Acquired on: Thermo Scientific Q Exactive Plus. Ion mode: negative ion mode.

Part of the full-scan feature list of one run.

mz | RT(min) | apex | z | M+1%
241.1084 | 7.94 | 2.8e5 | 1 | 13
305.1509 | 7.94 | 1.6e5 | 1 | 16
370.1332 | 7.94 | 1.1e5 | 1 | 19
828.4691 | 7.95 | 2.5e5 | 1 | 39
90.1642 | 7.95 | 8.6e4 | - | -
485.1714 | 7.96 | 1.6e5 | 1 | 24
444.1577 | 7.96 | 1.3e5 | 1 | 20
120.0125 | 7.96 | 1.0e5 | - | -
310.1299 | 7.98 | 2.7e5 | 1 | 16
287.1503 | 7.98 | 9.5e4 | 1 | 19
825.4580 | 7.98 | 5.4e5 | 1 | 39
749.4034 | 8.00 | 2.4e5 | 1 | 34
243.0301 | 8.00 | 1.1e5 | 1 | 16
509.3123 | 8.02 | 2.2e5 | 1 | 29
237.0623 | 8.04 | 8.5e5 | 1 | 4
300.0579 | 8.04 | 1.2e5 | - | -
415.1362 | 8.05 | 1.0e5 | 1 | 20
229.1448 | 8.05 | 9.6e4 | 1 | 15
341.1244 | 8.06 | 6.5e5 | 1 | 18
401.0882 | 8.06 | 8.8e4 | 1 | 19
146.9661 | 8.07 | 6.2e5 | - | -
387.1300 | 8.07 | 1.5e5 | 1 | 18
839.4622 | 8.07 | 8.8e4 | 1 | 38
842.4733 | 8.07 | 8.6e4 | 1 | 40
587.2923 | 8.08 | 1.4e5 | 1 | 29
401.1090 | 8.09 | 9.9e4 | 1 | 21
872.5218 | 8.10 | 2.2e5 | 1 | 38
431.0985 | 8.10 | 1.3e5 | 1 | 22
95.0561 | 8.10 | 7.7e4 | - | -
445.1904 | 8.12 | 6.0e5 | 1 | 24
284.0965 | 8.12 | 9.6e4 | 1 | 16
478.2101 | 8.12 | 8.9e4 | 1 | 28
354.2402 | 8.12 | 8.4e4 | 1 | 21
359.1255 | 8.13 | 1.4e5 | 1 | 19
146.9661 | 8.14 | 6.1e5 | - | -
869.5108 | 8.14 | 5.0e5 | 1 | 39
324.1327 | 8.14 | 8.5e4 | 2 | 46
475.2201 | 8.15 | 9.3e4 | 1 | 25
319.1302 | 8.16 | 3.1e5 | 1 | 18
433.2379 | 8.16 | 1.4e5 | 1 | 21
